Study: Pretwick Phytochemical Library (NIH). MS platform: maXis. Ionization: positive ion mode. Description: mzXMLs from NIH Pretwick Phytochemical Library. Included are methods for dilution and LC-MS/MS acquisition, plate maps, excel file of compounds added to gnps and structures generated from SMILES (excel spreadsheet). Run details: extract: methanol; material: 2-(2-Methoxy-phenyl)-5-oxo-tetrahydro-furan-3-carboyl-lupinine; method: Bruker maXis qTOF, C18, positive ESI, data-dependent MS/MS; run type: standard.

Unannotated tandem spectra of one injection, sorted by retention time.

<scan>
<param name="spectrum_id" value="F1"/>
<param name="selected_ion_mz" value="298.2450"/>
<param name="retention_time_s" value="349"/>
<x>121.034 122.069 144.092 145.097 145.839 152.803 158.188 160.117 169.040 179.016 184.216 186.220 187.232 243.016 253.159 269.012 284.106 287.020</x>
<RelativeIntensity>36 34 31 46 37 39 59 32 35 32 42 100 37 36 42 48 40 39</RelativeIntensity>
</scan>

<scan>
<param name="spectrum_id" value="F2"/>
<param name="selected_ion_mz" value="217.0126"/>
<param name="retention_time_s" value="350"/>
<x>101.948 110.976 118.921 128.061 128.961 132.055 141.069 142.076 143.085 144.058 146.091 147.040 153.074 159.045 160.053 174.064 176.080 177.051</x>
<RelativeIntensity>54 44 41 100 46 41 48 76 40 51 41 45 46 44 44 65 46 41</RelativeIntensity>
</scan>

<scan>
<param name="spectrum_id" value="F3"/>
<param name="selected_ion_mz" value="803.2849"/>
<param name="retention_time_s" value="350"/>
<x>103.091 175.031 289.150 292.198 326.996 359.185 370.188 380.980 391.194 434.183 537.391 537.513 537.920 538.399 539.131 539.389 655.137 746.583</x>
<RelativeIntensity>4 7 5 5 5 5 5 6 6 6 100 5 6 26 6 29 5 5</RelativeIntensity>
</scan>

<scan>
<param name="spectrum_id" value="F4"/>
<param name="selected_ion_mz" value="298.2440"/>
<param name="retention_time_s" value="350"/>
<x>101.022 129.932 134.002 144.955 146.093 156.173 158.190 173.012 186.191 186.222 240.222 242.079 255.158 264.047 268.875 276.092 290.876 291.001</x>
<RelativeIntensity>33 12 23 33 17 29 100 17 17 46 27 23 35 22 11 19 27 22</RelativeIntensity>
</scan>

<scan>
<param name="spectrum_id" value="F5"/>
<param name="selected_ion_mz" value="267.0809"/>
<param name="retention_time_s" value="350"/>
<x>98.985 136.060 179.082 207.067 222.118 239.864 250.135</x>
<RelativeIntensity>100 23 17 30 18 10 19</RelativeIntensity>
</scan>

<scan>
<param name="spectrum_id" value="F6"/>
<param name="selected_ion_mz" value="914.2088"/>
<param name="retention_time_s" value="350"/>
<x>156.957 291.202 325.208 325.903 326.971 343.024 343.142 383.198 399.238 400.129 537.381 538.318 538.396 538.470 554.816 652.130 765.749 816.096</x>
<RelativeIntensity>23 19 28 21 27 19 19 19 20 21 100 20 59 23 24 20 21 21</RelativeIntensity>
</scan>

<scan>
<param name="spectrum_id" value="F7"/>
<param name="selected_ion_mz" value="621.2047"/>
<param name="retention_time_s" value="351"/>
<x>111.043 168.938 266.160 303.362 321.096 347.261 403.133 442.906 445.167 447.302 473.075 484.782 491.519 511.913 537.392 538.409 577.359 619.359</x>
<RelativeIntensity>72 100 71 57 65 82 55 62 54 74 65 71 51 94 62 51 75 54</RelativeIntensity>
</scan>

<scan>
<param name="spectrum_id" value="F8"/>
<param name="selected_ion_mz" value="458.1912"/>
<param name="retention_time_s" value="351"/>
<x>99.955 163.107 168.910 174.081 199.224 205.906 221.113 228.191 230.139 231.143 232.144 256.205 274.151 286.199 289.066 342.260 343.266 379.164</x>
<RelativeIntensity>13 13 12 38 12 12 10 10 100 18 12 11 11 33 11 74 21 11</RelativeIntensity>
</scan>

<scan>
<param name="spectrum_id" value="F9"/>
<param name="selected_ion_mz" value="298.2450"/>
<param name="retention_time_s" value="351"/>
<x>96.924 109.892 117.070 130.155 134.960 156.172 158.186 159.181 162.968 186.224 216.992 254.158 285.783 294.077</x>
<RelativeIntensity>55 100 72 28 88 62 64 66 60 98 67 62 55 9</RelativeIntensity>
</scan>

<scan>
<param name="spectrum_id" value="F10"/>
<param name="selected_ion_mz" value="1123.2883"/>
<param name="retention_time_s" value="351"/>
<x>175.953 181.946 300.913 311.841 314.945 365.740 403.077 418.954 455.862 456.734 503.915 537.392 538.398 539.214 539.380 540.390 749.752 874.995</x>
<RelativeIntensity>6 6 5 5 5 5 5 6 7 9 6 100 28 7 14 10 6 6</RelativeIntensity>
</scan>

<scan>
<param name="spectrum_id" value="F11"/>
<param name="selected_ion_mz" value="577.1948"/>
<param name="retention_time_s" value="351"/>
<x>131.001 150.021 152.941 218.849 240.962 272.138 342.880 357.129 372.147 405.133 412.291 415.770 453.219 471.211 472.040 513.337 568.613 575.414</x>
<RelativeIntensity>61 61 96 41 82 51 71 61 63 37 39 92 57 71 100 37 47 75</RelativeIntensity>
</scan>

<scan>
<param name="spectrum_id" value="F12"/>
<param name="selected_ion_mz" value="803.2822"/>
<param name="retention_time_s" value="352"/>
<x>204.040 225.004 255.060 277.085 313.816 337.952 372.151 373.896 447.420 454.122 532.937 537.389 538.383 540.416 552.770 585.702 625.267 704.732</x>
<RelativeIntensity>24 23 18 18 17 23 18 19 21 19 21 100 27 19 18 18 17 17</RelativeIntensity>
</scan>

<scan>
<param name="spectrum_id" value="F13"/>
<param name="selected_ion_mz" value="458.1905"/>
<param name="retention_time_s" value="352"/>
<x>102.057 111.043 116.069 132.062 151.948 158.117 172.133 174.076 187.148 228.193 230.139 231.145 245.229 286.198 287.209 331.177 342.263 343.267</x>
<RelativeIntensity>22 13 29 11 12 24 15 43 18 11 100 26 10 75 15 11 52 24</RelativeIntensity>
</scan>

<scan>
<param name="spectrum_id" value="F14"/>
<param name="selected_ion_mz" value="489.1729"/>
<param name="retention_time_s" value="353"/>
<x>134.061 178.143 212.939 236.985 269.057 275.854 342.257 359.257 365.154 377.983 383.151 386.148 409.133 417.159 419.169 420.189 444.381 447.176</x>
<RelativeIntensity>68 57 84 55 70 87 61 77 71 52 61 100 62 54 62 64 68 71</RelativeIntensity>
</scan>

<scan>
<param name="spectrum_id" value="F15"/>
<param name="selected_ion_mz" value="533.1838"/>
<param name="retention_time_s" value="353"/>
<x>123.083 223.070 229.103 241.090 263.058 293.161 327.850 367.997 369.217 386.168 403.208 407.765 436.254 457.372 463.179 469.316 470.101 496.273</x>
<RelativeIntensity>70 52 48 78 83 76 57 67 87 60 90 100 49 48 48 71 54 65</RelativeIntensity>
</scan>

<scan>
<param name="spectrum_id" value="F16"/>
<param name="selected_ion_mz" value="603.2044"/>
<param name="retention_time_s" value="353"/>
<x>158.964 235.999 263.064 338.102 351.266 358.160 371.159 387.240 401.284 404.204 419.157 481.531 514.948 537.388 538.396 538.802 539.384 544.198</x>
<RelativeIntensity>60 46 42 45 42 58 51 40 47 50 41 45 53 58 100 53 40 47</RelativeIntensity>
</scan>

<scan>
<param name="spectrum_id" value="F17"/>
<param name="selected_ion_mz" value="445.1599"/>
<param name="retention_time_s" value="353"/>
<x>113.061 180.938 207.222 224.091 237.037 253.007 300.330 303.092 304.990 360.185 363.194 380.211 381.135 384.991 417.158 417.488 443.295 443.337</x>
<RelativeIntensity>100 85 81 63 52 65 81 46 50 30 57 57 87 69 54 56 98 44</RelativeIntensity>
</scan>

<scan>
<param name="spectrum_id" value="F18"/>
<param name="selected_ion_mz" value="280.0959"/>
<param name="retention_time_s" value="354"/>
<x>96.957 105.032 108.080 109.081 109.099 137.879 141.078 147.079 148.080 149.080 150.092 152.108 153.109 154.058 194.083 195.087 224.128 225.132</x>
<RelativeIntensity>10 10 16 10 11 12 11 9 10 10 46 19 11 11 24 42 100 14</RelativeIntensity>
</scan>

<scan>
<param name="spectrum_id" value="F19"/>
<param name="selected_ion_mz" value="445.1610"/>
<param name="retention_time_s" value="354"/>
<x>107.967 171.051 174.937 192.951 263.969 275.194 283.727 313.104 323.218 324.224 324.310 333.151 341.025 341.242 357.129 361.119 401.157 443.334</x>
<RelativeIntensity>67 57 60 58 100 54 54 82 49 66 55 73 46 51 69 72 49 49</RelativeIntensity>
</scan>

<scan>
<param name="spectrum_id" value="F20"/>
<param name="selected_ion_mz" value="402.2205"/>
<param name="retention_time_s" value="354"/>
<x>102.095 131.001 142.980 178.117 200.096 221.084 227.279 272.910 283.259 283.315 284.258 285.268 291.052 311.237 326.306 356.077 368.116 379.129</x>
<RelativeIntensity>16 25 14 13 16 12 17 11 100 18 44 11 15 12 12 15 11 11</RelativeIntensity>
</scan>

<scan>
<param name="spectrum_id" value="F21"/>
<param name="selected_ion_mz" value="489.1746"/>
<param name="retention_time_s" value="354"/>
<x>158.968 189.141 206.058 220.942 283.262 283.828 299.754 310.002 365.146 367.143 383.167 384.176 398.205 401.179 405.202 419.172 438.207 487.358</x>
<RelativeIntensity>53 64 60 44 47 56 58 46 97 47 100 46 53 51 51 58 59 59</RelativeIntensity>
</scan>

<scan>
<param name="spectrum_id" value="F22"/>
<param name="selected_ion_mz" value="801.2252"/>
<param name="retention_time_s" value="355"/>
<x>132.972 220.936 230.963 274.145 279.090 312.041 317.174 357.347 371.169 436.151 503.612 505.785 537.395 538.392 577.303 691.120 700.096 749.703</x>
<RelativeIntensity>48 37 50 43 65 34 37 40 33 33 37 39 100 97 40 33 34 37</RelativeIntensity>
</scan>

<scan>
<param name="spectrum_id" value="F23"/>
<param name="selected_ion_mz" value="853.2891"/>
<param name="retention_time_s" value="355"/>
<x>182.064 226.958 251.184 300.140 300.934 339.252 341.165 394.093 409.218 469.157 511.814 519.112 537.392 538.397 555.393 577.380 603.351 662.739</x>
<RelativeIntensity>87 67 57 62 76 75 70 59 71 60 62 65 100 60 59 62 60 59</RelativeIntensity>
</scan>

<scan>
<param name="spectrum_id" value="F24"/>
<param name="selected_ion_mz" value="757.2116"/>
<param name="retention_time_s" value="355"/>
<x>171.028 263.129 296.850 321.139 331.170 357.163 360.870 362.823 370.188 370.863 371.163 372.165 378.924 419.243 485.927 537.385 538.401 751.650</x>
<RelativeIntensity>54 56 74 100 66 66 52 57 67 74 56 72 57 59 61 72 66 56</RelativeIntensity>
</scan>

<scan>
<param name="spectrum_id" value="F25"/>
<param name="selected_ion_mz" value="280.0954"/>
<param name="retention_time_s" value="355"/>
<x>96.060 97.067 107.063 108.081 109.065 136.115 149.020 149.087 150.092 151.093 152.105 165.090 194.083 195.088 196.095 224.127 225.134 251.151</x>
<RelativeIntensity>8 11 8 18 9 7 8 18 56 12 27 15 37 34 7 100 19 11</RelativeIntensity>
</scan>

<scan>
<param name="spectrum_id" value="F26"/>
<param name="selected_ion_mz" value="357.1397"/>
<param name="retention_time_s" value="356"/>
<x>107.086 163.107 165.078 182.115 187.840 194.908 200.076 201.136 224.241 268.986 276.056 312.245 326.975 341.253</x>
<RelativeIntensity>54 44 17 39 100 61 26 28 31 54 21 67 51 33</RelativeIntensity>
</scan>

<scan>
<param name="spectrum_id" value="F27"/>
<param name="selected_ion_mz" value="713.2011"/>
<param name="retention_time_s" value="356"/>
<x>185.065 215.093 216.076 234.095 259.112 285.884 287.154 327.180 331.158 343.145 371.162 375.189 413.237 476.974 477.209 537.408 657.278 673.052</x>
<RelativeIntensity>48 54 56 45 53 60 60 45 46 54 100 45 45 49 47 45 51 51</RelativeIntensity>
</scan>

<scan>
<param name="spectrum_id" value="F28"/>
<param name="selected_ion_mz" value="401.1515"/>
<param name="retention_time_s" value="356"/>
<x>104.057 107.086 123.045 137.081 160.941 174.928 208.944 227.234 237.104 246.897 250.928 251.114 270.231 283.264 296.298 297.294 371.276 377.167</x>
<RelativeIntensity>19 26 28 22 17 17 16 15 18 19 21 22 26 100 15 25 16 15</RelativeIntensity>
</scan>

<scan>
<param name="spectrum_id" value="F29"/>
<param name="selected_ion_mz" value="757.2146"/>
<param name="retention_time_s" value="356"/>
<x>128.949 156.949 206.978 216.925 287.201 293.188 302.915 358.190 386.908 407.159 407.189 408.191 431.107 443.107 508.716 537.391 538.373 741.421</x>
<RelativeIntensity>53 76 46 63 52 52 47 52 54 52 100 48 46 48 49 51 52 48</RelativeIntensity>
</scan>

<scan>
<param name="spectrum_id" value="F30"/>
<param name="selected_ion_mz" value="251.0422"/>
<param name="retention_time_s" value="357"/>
<x>103.059 105.073 106.073 107.086 116.928 133.066 145.097 165.065 189.020 191.915 193.119 220.077 249.238</x>
<RelativeIntensity>26 21 29 25 36 100 7 22 23 26 28 28 24</RelativeIntensity>
</scan>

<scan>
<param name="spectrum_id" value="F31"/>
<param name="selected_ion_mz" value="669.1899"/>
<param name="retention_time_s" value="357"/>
<x>114.064 135.010 155.058 156.944 186.082 200.107 217.054 232.208 295.089 329.235 333.063 347.172 359.162 495.041 559.170 563.131 616.182 658.983</x>
<RelativeIntensity>69 91 83 100 66 92 60 69 72 63 63 69 69 63 65 63 77 65</RelativeIntensity>
</scan>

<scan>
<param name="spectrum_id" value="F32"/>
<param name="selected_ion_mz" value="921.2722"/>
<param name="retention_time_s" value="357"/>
<x>96.021 123.941 154.899 163.947 213.992 341.920 371.174 385.175 407.177 408.183 413.942 509.093 523.970 537.391 538.385 539.379 677.970 789.982</x>
<RelativeIntensity>11 8 8 11 9 8 8 13 100 35 10 8 16 66 13 8 11 12</RelativeIntensity>
</scan>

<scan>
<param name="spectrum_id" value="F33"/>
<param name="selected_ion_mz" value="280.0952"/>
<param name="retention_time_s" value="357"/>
<x>95.083 103.057 131.087 137.100 139.003 150.089 152.110 167.079 171.968 173.900 177.066 195.089 221.116 223.089 224.100 224.127 225.128 252.137</x>
<RelativeIntensity>77 59 36 28 42 50 47 30 44 46 34 71 24 13 23 100 38 39</RelativeIntensity>
</scan>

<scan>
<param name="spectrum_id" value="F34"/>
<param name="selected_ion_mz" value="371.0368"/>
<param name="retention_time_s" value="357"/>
<x>110.101 124.958 129.859 157.094 163.130 183.234 203.051 221.095 283.263 283.295 284.256 305.202 324.313 327.216 346.219 354.339 368.428 369.181</x>
<RelativeIntensity>35 42 19 23 40 22 25 35 100 20 41 23 32 39 31 17 41 25</RelativeIntensity>
</scan>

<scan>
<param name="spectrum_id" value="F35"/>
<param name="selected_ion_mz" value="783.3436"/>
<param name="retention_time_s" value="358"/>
<x>250.106 269.213 282.973 286.308 312.263 317.943 331.148 352.133 362.937 367.409 371.165 453.151 464.555 473.070 535.702 537.386 538.395 699.026</x>
<RelativeIntensity>24 43 30 31 27 27 34 24 28 25 27 28 24 23 34 100 77 23</RelativeIntensity>
</scan>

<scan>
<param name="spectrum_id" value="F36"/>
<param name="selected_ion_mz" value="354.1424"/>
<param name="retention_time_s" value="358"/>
<x>97.055 109.102 112.915 136.109 138.099 139.097 146.101 162.085 163.194 164.107 165.091 182.120 183.115 200.130 201.134 224.128 294.244 312.247</x>
<RelativeIntensity>19 19 27 31 17 21 17 19 18 19 18 100 20 52 20 18 25 24</RelativeIntensity>
</scan>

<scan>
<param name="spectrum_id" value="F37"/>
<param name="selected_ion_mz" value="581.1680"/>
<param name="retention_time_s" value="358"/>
<x>141.050 170.090 171.061 192.020 199.098 241.013 242.966 243.124 257.137 268.138 298.932 331.170 357.140 371.150 375.207 527.686 543.136 551.321</x>
<RelativeIntensity>54 54 55 54 59 63 54 62 70 56 63 100 54 65 52 54 63 71</RelativeIntensity>
</scan>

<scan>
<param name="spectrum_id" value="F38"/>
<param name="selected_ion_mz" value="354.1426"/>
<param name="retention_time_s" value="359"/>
<x>96.048 103.037 109.066 117.066 125.986 134.099 136.108 137.098 137.116 147.116 154.088 171.002 182.118 184.060 200.134 242.141 300.258 313.217</x>
<RelativeIntensity>51 41 39 42 42 41 57 52 50 50 45 46 100 39 60 45 40 38</RelativeIntensity>
</scan>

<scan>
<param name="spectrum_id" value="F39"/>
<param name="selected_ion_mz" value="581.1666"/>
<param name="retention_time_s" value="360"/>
<x>140.071 142.063 183.097 200.096 230.108 244.956 246.113 262.104 271.157 273.134 333.768 372.167 379.916 407.918 410.148 411.145 412.823 578.360</x>
<RelativeIntensity>53 52 62 100 59 51 78 56 53 51 55 63 67 52 60 71 51 58</RelativeIntensity>
</scan>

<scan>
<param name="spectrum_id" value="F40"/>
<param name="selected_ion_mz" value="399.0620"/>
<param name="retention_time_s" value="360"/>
<x>105.919 119.087 165.195 217.999 280.897 283.268 284.274 310.318 327.173 356.137 357.153 375.164 397.367</x>
<RelativeIntensity>22 97 10 54 8 60 65 41 51 38 100 49 49</RelativeIntensity>
</scan>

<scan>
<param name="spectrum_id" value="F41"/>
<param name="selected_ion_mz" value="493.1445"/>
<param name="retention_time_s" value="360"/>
<x>126.068 142.063 155.073 172.066 187.077 217.984 248.143 258.991 259.119 287.157 287.994 297.162 317.983 352.051 392.388 401.157 405.105 426.130</x>
<RelativeIntensity>59 58 51 100 51 58 59 57 56 57 66 54 73 51 61 52 56 62</RelativeIntensity>
</scan>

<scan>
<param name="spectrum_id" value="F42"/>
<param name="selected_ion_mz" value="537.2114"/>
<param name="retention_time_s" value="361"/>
<x>98.038 111.045 159.076 199.089 202.086 215.079 218.078 223.095 235.037 271.174 288.001 315.196 369.203 379.695 389.248 417.240 449.266 534.358</x>
<RelativeIntensity>69 87 74 80 87 82 80 100 72 71 89 72 92 87 89 80 72 97</RelativeIntensity>
</scan>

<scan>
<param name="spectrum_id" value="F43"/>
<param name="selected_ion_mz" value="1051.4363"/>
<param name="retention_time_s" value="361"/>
<x>537.394 537.528 538.399 539.400 540.390</x>
<RelativeIntensity>100 5 51 18 9</RelativeIntensity>
</scan>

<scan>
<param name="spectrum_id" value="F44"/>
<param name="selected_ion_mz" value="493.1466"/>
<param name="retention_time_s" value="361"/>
<x>132.985 168.972 170.037 186.115 231.120 233.082 243.124 260.129 274.131 282.087 295.004 341.716 342.055 359.147 380.102 383.149 398.217 420.201</x>
<RelativeIntensity>58 62 74 65 65 56 100 76 85 68 56 58 54 57 64 64 57 56</RelativeIntensity>
</scan>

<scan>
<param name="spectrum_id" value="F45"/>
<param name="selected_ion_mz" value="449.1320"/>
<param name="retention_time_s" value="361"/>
<x>107.967 111.045 143.135 204.990 259.000 272.992 276.115 337.838 365.166 394.140 401.164 404.473 405.165 419.186 423.174 428.689 447.268 447.302</x>
<RelativeIntensity>84 64 74 81 100 81 79 72 69 81 69 69 76 67 74 81 71 71</RelativeIntensity>
</scan>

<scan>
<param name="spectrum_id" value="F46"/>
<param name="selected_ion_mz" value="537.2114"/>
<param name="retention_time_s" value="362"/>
<x>143.081 172.057 227.132 229.086 238.040 238.138 243.121 293.158 333.823 348.211 357.137 371.162 389.064 419.182 420.863 441.069 534.340 535.344</x>
<RelativeIntensity>68 92 65 83 63 73 65 63 63 63 60 100 63 62 65 67 77 73</RelativeIntensity>
</scan>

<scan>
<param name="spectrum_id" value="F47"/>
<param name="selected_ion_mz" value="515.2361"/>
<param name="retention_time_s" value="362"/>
<x>105.002 115.022 130.889 133.038 140.922 143.016 144.025 161.027 199.126 205.134 237.169 279.213 315.889 326.162 329.232 331.250 332.276 420.173</x>
<RelativeIntensity>41 30 21 24 30 100 20 18 22 22 19 27 21 24 19 20 18 19</RelativeIntensity>
</scan>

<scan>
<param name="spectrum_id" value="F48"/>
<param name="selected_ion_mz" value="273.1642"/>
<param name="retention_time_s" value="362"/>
<x>95.085 107.086 108.091 109.104 114.861 119.085 120.092 123.109 130.087 133.099 135.119 148.131 149.138 161.131 163.147 177.166 201.164 203.181</x>
<RelativeIntensity>21 57 23 32 22 26 24 21 30 23 53 24 26 39 100 24 22 22</RelativeIntensity>
</scan>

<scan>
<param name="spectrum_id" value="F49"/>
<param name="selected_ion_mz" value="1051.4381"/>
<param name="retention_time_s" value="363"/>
<x>371.154 537.393 538.397 539.401</x>
<RelativeIntensity>5 100 42 12</RelativeIntensity>
</scan>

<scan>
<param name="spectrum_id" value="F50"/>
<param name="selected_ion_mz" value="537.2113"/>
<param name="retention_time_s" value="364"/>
<x>95.099 154.179 162.976 199.090 200.102 235.004 277.218 297.152 303.196 329.214 349.356 369.204 371.173 383.147 437.183 455.540 459.184 478.301</x>
<RelativeIntensity>64 68 63 74 53 51 51 58 50 72 59 94 100 50 58 51 53 62</RelativeIntensity>
</scan>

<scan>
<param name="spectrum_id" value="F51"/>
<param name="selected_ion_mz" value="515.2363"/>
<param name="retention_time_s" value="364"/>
<x>96.056 104.995 115.022 117.022 119.041 133.028 136.079 143.017 145.013 177.093 237.157 243.093 378.243 391.199 401.214 404.946 437.291 452.207</x>
<RelativeIntensity>17 16 89 20 23 19 18 100 19 15 22 22 19 18 24 17 18 19</RelativeIntensity>
</scan>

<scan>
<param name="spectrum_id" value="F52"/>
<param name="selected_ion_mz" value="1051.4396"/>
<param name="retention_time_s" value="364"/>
<x>537.394 538.397 539.389</x>
<RelativeIntensity>100 41 12</RelativeIntensity>
</scan>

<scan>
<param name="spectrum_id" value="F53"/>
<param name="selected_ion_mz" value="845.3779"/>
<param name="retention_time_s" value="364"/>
<x>133.990 170.092 291.022 307.073 331.080 333.234 355.371 357.148 367.189 371.157 392.921 496.656 536.639 537.115 537.396 538.400 539.396 579.227</x>
<RelativeIntensity>6 6 5 5 5 7 6 5 5 6 5 5 5 5 100 45 18 5</RelativeIntensity>
</scan>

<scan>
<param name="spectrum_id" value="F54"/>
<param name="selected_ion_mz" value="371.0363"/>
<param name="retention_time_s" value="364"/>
<x>95.085 101.116 142.159 143.169 226.167 242.997 255.314 264.235 272.966 276.228 281.002 284.264 332.272 334.067 345.210 346.224 369.377 369.435</x>
<RelativeIntensity>39 29 100 35 35 28 38 32 37 46 31 30 34 30 31 32 27 33</RelativeIntensity>
</scan>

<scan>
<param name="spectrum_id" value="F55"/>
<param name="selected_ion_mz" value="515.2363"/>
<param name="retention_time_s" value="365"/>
<x>102.915 105.002 115.020 120.129 122.091 133.025 142.914 143.017 147.084 173.116 174.123 179.045 189.097 246.190 350.186 383.069 441.165 461.198</x>
<RelativeIntensity>14 25 30 14 18 28 14 100 14 15 15 13 18 13 15 14 15 14</RelativeIntensity>
</scan>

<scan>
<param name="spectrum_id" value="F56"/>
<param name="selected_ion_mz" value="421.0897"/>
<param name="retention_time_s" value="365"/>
<x>120.970 124.876 140.880 141.088 141.885 146.980 147.076 164.991 181.096 204.074 221.054 239.079 258.891 279.050 321.143 322.141 377.194 383.170</x>
<RelativeIntensity>63 45 50 38 60 45 52 47 43 46 57 38 53 36 100 50 33 55</RelativeIntensity>
</scan>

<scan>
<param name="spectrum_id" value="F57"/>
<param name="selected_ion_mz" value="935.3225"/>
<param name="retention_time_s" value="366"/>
<x>144.926 146.982 203.052 221.056 321.144 362.933 403.377 407.139 419.189 420.170 421.231 422.237 469.230 531.918 537.389 595.991 747.475 871.014</x>
<RelativeIntensity>8 16 8 11 15 8 7 8 18 12 100 46 8 7 10 7 7 8</RelativeIntensity>
</scan>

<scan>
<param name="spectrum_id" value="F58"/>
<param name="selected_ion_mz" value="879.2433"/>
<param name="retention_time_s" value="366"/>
<x>226.955 260.746 273.697 307.969 360.227 361.227 365.138 366.145 367.147 371.149 386.188 408.976 531.785 537.108 537.393 538.400 539.395 646.359</x>
<RelativeIntensity>6 6 7 6 6 6 100 22 6 8 7 8 7 7 39 9 7 6</RelativeIntensity>
</scan>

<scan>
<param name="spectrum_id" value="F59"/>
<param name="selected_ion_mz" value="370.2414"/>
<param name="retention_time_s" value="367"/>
<x>100.112 101.115 107.853 110.103 133.066 142.159 143.158 144.170 150.107 199.019 200.163 202.177 228.995 282.271 311.307 324.326 325.314 326.320</x>
<RelativeIntensity>31 8 7 7 7 100 15 7 7 7 6 22 7 8 7 14 7 8</RelativeIntensity>
</scan>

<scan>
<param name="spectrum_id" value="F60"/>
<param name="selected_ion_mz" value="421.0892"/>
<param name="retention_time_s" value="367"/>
<x>137.014 146.982 156.944 221.056 236.008 266.858 285.100 315.150 317.171 321.144 321.181 353.220 357.153 371.077 383.155 402.370 403.241 419.182</x>
<RelativeIntensity>24 35 27 28 23 26 24 23 30 41 27 33 27 24 22 23 31 100</RelativeIntensity>
</scan>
